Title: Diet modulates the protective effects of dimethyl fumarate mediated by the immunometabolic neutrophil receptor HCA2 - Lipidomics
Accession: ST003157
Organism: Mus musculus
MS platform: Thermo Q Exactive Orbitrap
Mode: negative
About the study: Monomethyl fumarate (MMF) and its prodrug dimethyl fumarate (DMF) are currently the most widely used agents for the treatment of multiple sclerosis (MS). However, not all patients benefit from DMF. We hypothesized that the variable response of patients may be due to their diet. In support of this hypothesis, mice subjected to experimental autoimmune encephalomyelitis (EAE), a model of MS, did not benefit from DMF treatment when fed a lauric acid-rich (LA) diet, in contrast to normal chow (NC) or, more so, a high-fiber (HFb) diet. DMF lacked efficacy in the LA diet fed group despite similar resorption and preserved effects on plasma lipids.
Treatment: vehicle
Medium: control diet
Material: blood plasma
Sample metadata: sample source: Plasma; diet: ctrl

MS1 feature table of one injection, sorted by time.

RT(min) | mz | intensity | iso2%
10.42 | 877.647 | 1.4e5 | -
10.49 | 1774.142 | 6.4e5 | 57
10.49 | 892.535 | 5.5e5 | -
10.49 | 1512.120 | 5.1e5 | -
10.49 | 914.537 | 4.3e5 | -
10.49 | 792.577 | 3.8e5 | -
10.49 | 2440.708 | 3.4e5 | -
10.49 | 2471.746 | 3.0e5 | -
10.49 | 1842.132 | 2.5e5 | 54
10.49 | 1558.114 | 1.6e5 | -
10.56 | 1606.119 | 6.8e5 | -
10.56 | 1535.175 | 5.4e5 | -
10.56 | 2465.723 | 4.7e5 | 82
10.56 | 1548.157 | 4.1e5 | -
10.56 | 2365.691 | 3.4e5 | -
10.56 | 2535.713 | 2.4e5 | -
10.56 | 1562.134 | 2.1e5 | -
10.61 | 1579.168 | 4.7e5 | -
10.61 | 1603.168 | 4.4e5 | -
10.61 | 728.525 | 4.1e5 | -
10.61 | 1646.157 | 2.8e5 | 110
10.61 | 1485.108 | 2.3e5 | -
10.61 | 281.248 | 2.2e5 | -
10.61 | 934.534 | 2.2e5 | -
10.61 | 2396.719 | 1.7e5 | -
10.61 | 2337.726 | 1.3e5 | -
10.66 | 886.581 | 5.0e5 | -
10.66 | 821.564 | 4.8e5 | -
10.66 | 750.544 | 4.6e5 | -
10.66 | 1555.127 | 3.6e5 | 51
10.66 | 1581.142 | 2.5e5 | -
10.66 | 2408.707 | 1.5e5 | -
10.66 | 2411.721 | 1.5e5 | -
10.66 | 2435.705 | 1.3e5 | -
10.66 | 2382.698 | 1.1e5 | -
10.72 | 1008.540 | 5.3e5 | -
10.72 | 760.529 | 4.9e5 | -
10.72 | 844.600 | 4.8e5 | -
10.72 | 2417.723 | 4.0e5 | -
10.72 | 2486.709 | 3.2e5 | -
10.72 | 812.542 | 1.7e5 | -
10.78 | 2441.729 | 5.9e5 | -
10.78 | 2468.745 | 4.3e5 | -
10.78 | 2510.711 | 4.3e5 | -
10.78 | 808.550 | 3.9e5 | -
10.78 | 950.507 | 1.7e5 | -
10.78 | 895.617 | 1.0e5 | -
10.83 | 2491.738 | 7.0e5 | 108
10.83 | 1600.130 | 6.1e5 | -
10.83 | 1689.187 | 3.4e5 | -
10.89 | 2518.757 | 7.0e5 | -
10.89 | 936.597 | 5.9e5 | -
10.89 | 871.576 | 5.7e5 | -
10.89 | 795.516 | 4.4e5 | -
10.89 | 853.937 | 3.4e5 | -
10.89 | 1654.159 | 3.2e5 | -
10.89 | 1656.156 | 3.2e5 | -
10.89 | 1678.206 | 3.1e5 | -
10.89 | 1610.136 | 3.1e5 | -
10.89 | 741.590 | 2.7e5 | -
10.89 | 1153.586 | 2.5e5 | -
10.89 | 2465.751 | 1.8e5 | -
10.89 | 1964.182 | 1.2e5 | -
10.95 | 2609.737 | 7.0e5 | -
10.95 | 875.569 | 4.2e5 | -
10.95 | 700.528 | 4.0e5 | -
10.95 | 2499.776 | 3.5e5 | -
10.95 | 912.551 | 1.9e5 | -
10.95 | 984.553 | 1.7e5 | -
11.01 | 948.596 | 6.9e5 | -
11.01 | 1758.186 | 5.5e5 | 48
11.01 | 2678.724 | 4.2e5 | -
11.06 | 2519.760 | 6.3e5 | -
11.06 | 892.606 | 4.4e5 | -
11.06 | 2562.738 | 4.1e5 | -
11.06 | 793.622 | 3.4e5 | -
11.11 | 1673.160 | 5.6e5 | 72
11.11 | 792.579 | 3.5e5 | -
11.11 | 1639.234 | 3.0e5 | -
11.11 | 2458.743 | 2.1e5 | -
11.11 | 2444.751 | 1.6e5 | -
11.16 | 267.092 | 5.9e5 | -
11.16 | 1660.211 | 5.1e5 | 40
11.16 | 872.605 | 4.1e5 | -
11.16 | 859.621 | 3.6e5 | -
11.16 | 1633.182 | 3.1e5 | 51
11.16 | 1129.591 | 3.0e5 | -
11.16 | 404.298 | 2.7e5 | -
11.16 | 279.232 | 2.6e5 | -
11.16 | 699.496 | 2.5e5 | -
11.16 | 944.570 | 2.5e5 | -
11.16 | 2486.750 | 2.2e5 | -
11.16 | 404.047 | 2.2e5 | -
11.16 | 2484.761 | 2.2e5 | -
11.16 | 2394.748 | 2.1e5 | -
11.16 | 274.534 | 1.5e5 | -
11.22 | 1606.155 | 6.5e5 | -
11.22 | 847.583 | 6.3e5 | -
11.22 | 266.869 | 4.9e5 | -
11.22 | 1608.155 | 4.7e5 | -
11.22 | 830.859 | 3.6e5 | -
11.22 | 584.525 | 3.4e5 | -
11.22 | 976.527 | 3.2e5 | -
11.22 | 838.554 | 2.8e5 | -
11.22 | 2416.780 | 2.7e5 | 73
11.22 | 960.549 | 2.4e5 | -
11.22 | 266.972 | 2.1e5 | -
11.22 | 274.646 | 1.3e5 | -
11.22 | 274.422 | 1.0e5 | -
11.27 | 1698.185 | 2.5e5 | -
11.27 | 2391.749 | 1.9e5 | -
11.27 | 758.537 | 1.8e5 | -
11.27 | 1747.144 | 1.4e5 | -
11.33 | 912.593 | 5.0e5 | -
11.33 | 1676.150 | 2.0e5 | -
11.37 | 2605.725 | 3.5e5 | -
11.37 | 1604.182 | 2.8e5 | -
11.37 | 1674.143 | 2.1e5 | -
11.37 | 1701.162 | 1.7e5 | -
11.43 | 792.556 | 5.5e5 | -
11.43 | 902.516 | 4.6e5 | -
11.43 | 1688.103 | 3.4e5 | 73
11.43 | 931.551 | 2.4e5 | -
11.43 | 970.504 | 2.3e5 | -
11.43 | 2673.706 | 2.2e5 | -
11.43 | 902.554 | 2.0e5 | -
11.43 | 724.530 | 2.0e5 | -
11.43 | 915.571 | 1.9e5 | -
11.43 | 1776.163 | 1.7e5 | -
11.43 | 2676.721 | 1.5e5 | -
11.43 | 850.562 | 1.5e5 | -
11.43 | 1758.103 | 1.5e5 | -
11.43 | 1769.148 | 1.5e5 | -
11.43 | 1718.154 | 1.3e5 | -
11.43 | 1197.582 | 1.3e5 | -
11.43 | 1659.162 | 1.2e5 | -
11.43 | 2562.741 | 1.1e5 | -
11.43 | 2741.686 | 1.1e5 | -
11.43 | 1535.866 | 1.0e5 | -
11.43 | 1835.171 | 1.0e5 | -
11.43 | 1579.154 | 9.2e4 | -
11.43 | 1672.178 | 8.7e4 | -
11.48 | 1888.132 | 5.0e5 | 60
11.48 | 1956.121 | 2.9e5 | 64
11.48 | 888.549 | 2.8e5 | 42
11.48 | 1048.570 | 2.3e5 | -
11.48 | 1594.143 | 2.2e5 | -
11.48 | 1742.132 | 1.5e5 | -
11.48 | 2024.108 | 1.5e5 | 71
11.48 | 1726.142 | 1.3e5 | -
11.48 | 1038.490 | 1.2e5 | -
11.48 | 405.190 | 1.1e5 | -
11.48 | 1265.566 | 1.1e5 | -
11.48 | 1844.150 | 1.0e5 | -
11.48 | 2092.092 | 1.0e5 | -
11.48 | 1878.110 | 9.1e4 | -
11.48 | 1812.124 | 8.0e4 | -
11.48 | 1902.147 | 7.4e4 | -
11.48 | 1794.132 | 6.8e4 | -
11.54 | 1170.532 | 5.9e5 | 20
11.54 | 876.538 | 4.6e5 | -
11.54 | 960.597 | 2.4e5 | -
11.54 | 956.540 | 2.2e5 | 45
11.54 | 1024.527 | 2.1e5 | -
11.54 | 815.633 | 1.9e5 | -
11.54 | 944.527 | 1.6e5 | -
11.54 | 1092.512 | 1.3e5 | -
11.54 | 1051.545 | 1.3e5 | -
11.54 | 1184.547 | 9.8e4 | -
11.54 | 1117.562 | 8.5e4 | -
11.54 | 1078.585 | 8.3e4 | -
11.54 | 1096.524 | 8.2e4 | -
11.54 | 946.582 | 6.5e4 | -
11.54 | 1187.518 | 6.4e4 | -
11.54 | 1146.569 | 6.1e4 | -
11.59 | 1238.517 | 3.3e5 | -
11.59 | 990.571 | 2.5e5 | -
11.59 | 1306.505 | 2.1e5 | -
11.59 | 872.565 | 1.8e5 | -
11.59 | 1058.558 | 1.3e5 | -
11.59 | 940.554 | 1.2e5 | -
11.59 | 1119.533 | 1.1e5 | -
11.64 | 792.580 | 6.2e5 | -
11.64 | 1508.848 | 1.7e5 | -
11.64 | 729.594 | 1.5e5 | -
11.64 | 780.594 | 1.4e5 | -
11.64 | 879.663 | 1.3e5 | -
11.64 | 937.601 | 1.1e5 | -
11.69 | 946.503 | 5.6e5 | -
11.69 | 889.586 | 2.2e5 | -
11.69 | 818.534 | 1.6e5 | -
11.69 | 712.530 | 1.4e5 | -
11.69 | 974.613 | 1.1e5 | -
11.69 | 1090.545 | 8.2e4 | -
11.74 | 788.583 | 6.4e5 | -
11.74 | 1710.188 | 5.1e5 | 55
11.74 | 1554.148 | 4.9e5 | -
11.74 | 886.582 | 4.5e5 | -
11.74 | 1778.175 | 3.8e5 | 52
11.74 | 1016.585 | 3.7e5 | -
